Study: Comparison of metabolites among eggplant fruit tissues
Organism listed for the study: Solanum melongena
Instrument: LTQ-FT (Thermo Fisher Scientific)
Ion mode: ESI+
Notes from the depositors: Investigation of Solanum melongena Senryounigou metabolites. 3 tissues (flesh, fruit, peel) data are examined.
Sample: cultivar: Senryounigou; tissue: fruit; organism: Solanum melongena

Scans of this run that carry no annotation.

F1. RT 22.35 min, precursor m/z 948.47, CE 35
905.59;484
904.53;999
844.54;51
745.55;30
744.48;58

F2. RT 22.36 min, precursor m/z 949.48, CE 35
906.60;135
905.57;497
904.57;999
844.51;47
744.46;35

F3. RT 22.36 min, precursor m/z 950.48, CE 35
907.56;33
906.58;148
905.58;526
904.54;999
844.47;31
744.45;32

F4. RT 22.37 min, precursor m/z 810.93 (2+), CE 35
1222.69;88
1221.57;145
1167.66;30
1166.70;57
1165.60;187
1164.60;238
1136.67;34
1066.60;85
1065.55;127
994.51;64
793.56;135
788.24;262
780.40;50
738.01;78
737.11;999
736.38;844
728.13;42
727.40;32
723.70;40
722.67;296
681.05;228
680.07;863
671.91;30
666.58;157
665.88;110
308.34;49

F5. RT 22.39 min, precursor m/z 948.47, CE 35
905.55;508
904.57;999
844.51;43
744.50;50

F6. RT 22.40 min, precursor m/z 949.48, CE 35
906.54;143
905.57;494
904.57;999
844.52;40
744.49;41

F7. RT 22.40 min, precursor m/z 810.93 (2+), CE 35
1222.60;103
1221.66;143
1166.66;54
1165.64;204
1164.62;292
1066.56;61
1065.52;101
994.58;61
794.18;71
793.15;99
789.12;36
788.21;193
737.17;788
736.43;999
728.47;31
727.80;90
723.55;53
722.73;266
682.20;35
681.15;175
680.16;839
671.31;41
666.64;154
665.93;153
308.38;50

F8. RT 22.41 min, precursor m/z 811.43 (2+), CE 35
1222.71;53
1221.69;77
1166.72;45
1165.62;102
1164.63;147
1066.61;46
1065.58;76
994.51;43
793.91;48
793.10;88
788.50;82
787.86;122
737.69;217
736.66;999
728.48;45
727.66;42
722.71;160
681.20;102
680.11;533
666.45;73
665.84;87
308.22;36

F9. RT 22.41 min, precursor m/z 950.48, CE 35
907.62;44
906.52;137
905.56;514
904.55;999
744.52;41

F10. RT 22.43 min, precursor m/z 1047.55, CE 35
723.29;53
577.31;151
541.33;38
416.41;39
415.33;999
413.34;30
397.25;231
308.96;39

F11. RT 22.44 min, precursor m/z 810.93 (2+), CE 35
1222.73;41
1221.68;105
1165.60;128
1164.58;192
1066.67;44
1065.56;75
994.55;50
794.16;39
793.15;92
789.09;40
788.13;172
737.60;267
736.64;999
728.41;35
727.78;33
723.64;38
722.70;147
680.64;385
679.85;420
667.12;48
666.11;189
308.32;35

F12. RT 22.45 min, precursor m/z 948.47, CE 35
905.57;380
904.56;999
862.50;32
844.58;40
745.45;32
744.38;48

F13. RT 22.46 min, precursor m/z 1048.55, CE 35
884.61;45
723.39;35
578.32;42
577.31;197
559.28;52
416.38;180
415.32;999
398.36;53
397.31;199

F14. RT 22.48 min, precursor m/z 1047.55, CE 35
722.99;33
577.35;196
559.33;64
541.48;36
415.34;999
397.40;243
379.50;38

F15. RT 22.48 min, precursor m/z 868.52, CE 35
852.58;79
851.56;433
850.56;999

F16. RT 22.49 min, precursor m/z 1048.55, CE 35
724.23;30
578.47;46
577.30;178
559.33;60
416.27;241
415.28;999
398.39;39
397.24;256
379.39;34

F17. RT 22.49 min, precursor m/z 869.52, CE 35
852.56;142
851.56;461
850.57;999

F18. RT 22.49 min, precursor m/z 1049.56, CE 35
885.18;58
724.47;38
723.39;62
722.66;30
578.28;46
577.30;216
559.41;51
417.47;33
416.34;274
415.29;999
398.34;77
397.22;296
379.43;42

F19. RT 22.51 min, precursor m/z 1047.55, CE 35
885.17;37
739.37;37
723.46;57
577.38;217
559.43;39
541.32;39
415.29;999
397.32;248

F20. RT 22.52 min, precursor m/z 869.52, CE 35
852.65;134
851.63;440
850.61;999

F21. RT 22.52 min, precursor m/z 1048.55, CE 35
885.34;49
739.07;44
723.33;78
578.30;59
577.33;229
559.34;68
541.40;43
416.38;231
415.28;999
413.45;34
398.40;31
397.33;245
379.36;55

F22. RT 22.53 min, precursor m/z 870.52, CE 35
853.55;34
852.55;131
851.58;520
850.59;999

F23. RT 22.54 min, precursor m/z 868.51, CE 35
852.58;71
851.58;431
850.61;999

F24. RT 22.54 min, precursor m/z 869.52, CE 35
852.69;140
851.61;447
850.60;999

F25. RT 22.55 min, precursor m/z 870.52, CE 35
852.61;134
851.59;464
850.56;999

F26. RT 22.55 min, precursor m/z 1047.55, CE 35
885.36;39
723.36;43
577.29;240
559.29;70
415.27;999
397.23;261
309.11;31

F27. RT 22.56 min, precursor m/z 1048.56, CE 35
884.92;40
723.29;81
578.26;62
577.33;236
559.26;47
416.26;208
415.28;999
398.23;45
397.25;196

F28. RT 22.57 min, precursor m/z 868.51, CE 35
852.61;73
851.60;464
850.61;999

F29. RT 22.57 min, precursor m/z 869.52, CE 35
852.62;122
851.58;510
850.56;999

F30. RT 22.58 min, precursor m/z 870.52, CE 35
852.57;142
851.56;464
850.59;999
